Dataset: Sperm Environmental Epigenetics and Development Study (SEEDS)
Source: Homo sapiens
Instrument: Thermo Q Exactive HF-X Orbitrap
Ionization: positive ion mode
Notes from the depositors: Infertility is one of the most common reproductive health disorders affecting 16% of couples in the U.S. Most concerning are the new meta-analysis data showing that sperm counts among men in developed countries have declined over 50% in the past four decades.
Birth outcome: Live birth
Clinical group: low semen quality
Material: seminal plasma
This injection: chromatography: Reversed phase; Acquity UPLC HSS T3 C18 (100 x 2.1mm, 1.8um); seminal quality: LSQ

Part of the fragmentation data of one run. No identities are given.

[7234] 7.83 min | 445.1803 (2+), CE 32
m/z 70.0652 48, 72.0809 34, 84.0448 27, 86.0963 42, 88.0391 47, 102.0548 31, 186.1237 91, 214.1179 30, 410.8423 24, 428.1329 100.

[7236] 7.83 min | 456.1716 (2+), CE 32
m/z 70.0649 71, 72.0807 28, 84.0443 32, 88.0390 51, 102.0550 32, 110.0712 32, 141.1022 23, 186.1236 100, 442.1733 50, 698.2297 37.

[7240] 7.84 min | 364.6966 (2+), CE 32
m/z 110.0712 100, 136.0760 88, 182.0813 23, 195.0876 51, 299.2029 23, 336.9307 32, 337.6822 47, 346.6859 35, 376.1623 32, 617.3311 31.

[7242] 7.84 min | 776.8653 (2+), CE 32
m/z 110.0715 100, 120.0810 33, 129.1024 46, 136.0757 25, 167.0926 9, 195.0866 28, 381.1725 12, 761.3787 10, 772.3697 15, 772.6293 8.

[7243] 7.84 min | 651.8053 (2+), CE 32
m/z 110.0714 100, 120.0809 56, 129.1021 26, 136.0757 32, 147.0765 16, 195.0865 22, 379.2040 23, 673.3047 14, 769.3627 16, 932.4167 18.

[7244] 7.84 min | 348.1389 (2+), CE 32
m/z 61.4076 15, 86.0964 18, 110.0720 23, 136.0759 52, 198.0813 25, 343.7548 18, 348.1359 100.

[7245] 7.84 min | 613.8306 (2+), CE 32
m/z 86.0965 100, 101.0710 12, 102.0551 15, 110.0715 83, 120.0809 50, 129.1024 54, 136.0759 49, 195.0867 21, 609.2941 10, 673.8059 11.

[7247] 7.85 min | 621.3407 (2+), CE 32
m/z 86.0965 9, 129.1024 62, 130.0502 7, 147.0772 9, 186.1247 8, 234.1083 9, 240.1341 12, 419.2277 6, 595.3505 7, 621.3413 100.

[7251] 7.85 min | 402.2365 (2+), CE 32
m/z 84.0809 47, 110.0715 12, 129.1024 24, 130.0866 10, 147.1132 7, 402.2371 100, 426.2744 11, 444.2860 20, 511.2940 6, 529.3025 6.

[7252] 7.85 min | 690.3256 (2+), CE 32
m/z 110.0715 32, 129.1023 18, 136.0758 16, 197.1287 16, 326.1716 29, 411.2589 17, 421.2443 17, 471.2014 45, 941.3990 100, 942.3896 29.

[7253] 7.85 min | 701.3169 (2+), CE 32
m/z 101.0710 11, 110.0715 53, 201.1236 26, 701.3201 100, 809.4433 12, 809.7809 14, 852.1276 35, 852.4671 35, 852.8035 20, 963.3798 24.

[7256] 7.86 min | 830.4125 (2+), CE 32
m/z 156.0770 4, 319.1398 10, 460.2810 15, 725.8839 5, 739.8811 9, 740.3680 6, 821.4037 4, 821.9058 4, 830.4017 100, 843.4299 6.

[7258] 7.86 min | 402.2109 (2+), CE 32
m/z 84.0808 100, 110.0715 27, 129.1023 51, 130.0864 18, 147.1130 15, 195.0849 11, 426.2742 24, 444.2850 43, 511.2935 12, 529.3015 11.

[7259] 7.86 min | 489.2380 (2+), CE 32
m/z 70.0651 54, 86.0965 19, 120.0650 23, 120.0812 100, 245.0766 23, 267.1346 23, 299.6331 18, 342.1786 42, 501.2069 35, 711.3343 35.

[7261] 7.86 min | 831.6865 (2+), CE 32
m/z 120.0812 56, 129.1022 94, 136.0762 48, 319.1403 67, 460.2800 51, 462.2960 62, 740.8850 100, 741.3709 56, 817.4285 50, 822.9218 47.

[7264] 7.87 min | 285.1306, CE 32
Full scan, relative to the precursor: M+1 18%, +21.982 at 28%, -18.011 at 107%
m/z 84.9596 15, 100.8968 11, 110.0707 13, 123.0411 22, 137.0582 15, 182.1028 11, 197.0771 14, 211.0957 16, 285.1290 100.

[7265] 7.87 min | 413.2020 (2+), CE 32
m/z 74.0598 46, 84.0446 24, 86.0961 61, 102.0545 27, 189.0186 19, 203.1039 35, 301.1407 100, 395.2324 19, 594.4091 48, 595.4116 22.

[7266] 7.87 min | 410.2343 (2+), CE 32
m/z 82.0655 20, 110.0724 22, 128.0704 30, 248.1655 18, 294.1684 54, 295.0930 21, 313.1072 25, 378.1331 89, 393.2312 25, 396.1468 100.

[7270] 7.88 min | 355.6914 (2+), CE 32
m/z 86.0966 100, 98.5502 22, 98.6912 18, 134.1176 53, 162.1125 41, 165.0912 25, 167.0366 31, 267.1234 28, 323.2195 19, 324.4340 20.

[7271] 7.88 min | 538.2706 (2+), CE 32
m/z 84.0446 90, 84.0810 21, 86.0965 100, 101.0717 23, 110.0716 97, 120.0819 26, 129.1035 29, 136.0767 24, 201.1232 68, 678.3416 35.

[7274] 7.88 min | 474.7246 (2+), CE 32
m/z 86.0963 50, 129.1027 44, 171.0761 74, 188.0710 77, 189.0869 59, 205.0981 52, 217.0820 56, 429.2126 47, 603.3215 80, 732.3589 100.

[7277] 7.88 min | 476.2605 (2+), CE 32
m/z 86.0965 27, 101.0710 14, 128.1068 8, 129.1017 6, 173.1286 100, 201.1235 17, 207.1129 13, 363.1682 7, 751.3977 29, 752.3998 8.

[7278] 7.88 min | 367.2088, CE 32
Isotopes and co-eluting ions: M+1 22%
m/z 120.0806 3, 187.1114 3, 278.0225 3, 349.1987 12, 367.2096 100.

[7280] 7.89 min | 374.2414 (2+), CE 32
m/z 86.0964 100, 129.1027 53, 199.1807 20, 200.1207 17, 302.7914 29.

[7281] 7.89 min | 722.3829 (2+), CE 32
m/z 110.0717 13, 120.0809 32, 129.1024 100, 136.0759 22, 201.1235 19, 216.1348 16, 229.1187 10, 331.1614 11, 718.1146 9, 891.1161 10.

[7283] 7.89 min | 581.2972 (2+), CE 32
m/z 84.0445 20, 84.0809 64, 86.0965 80, 110.0714 39, 120.0808 29, 129.1024 100, 136.0758 78, 651.7796 17, 694.3401 20, 708.3233 25.

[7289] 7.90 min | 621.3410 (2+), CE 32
m/z 86.0965 67, 101.0705 12, 102.0548 11, 110.0714 74, 120.0810 38, 129.1024 93, 136.0757 49, 195.0861 20, 235.1469 11, 621.3317 100.

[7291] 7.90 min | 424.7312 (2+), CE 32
m/z 93.2801 30, 110.0717 52, 129.1014 49, 170.0613 100, 224.0598 34, 302.7695 39, 381.1306 37, 407.1817 37, 416.2092 61, 416.7121 31.

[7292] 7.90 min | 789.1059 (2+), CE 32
m/z 110.0715 100, 120.0654 15, 129.1020 10, 136.0755 17, 171.0770 12, 189.0871 19, 195.0875 9, 207.0966 16, 880.8118 10, 881.4661 7.

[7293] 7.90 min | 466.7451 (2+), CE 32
m/z 72.0808 47, 74.0601 66, 84.0443 32, 118.0864 55, 140.0702 35, 159.0926 89, 203.1028 100, 231.0974 50, 394.2088 45, 702.3938 61.
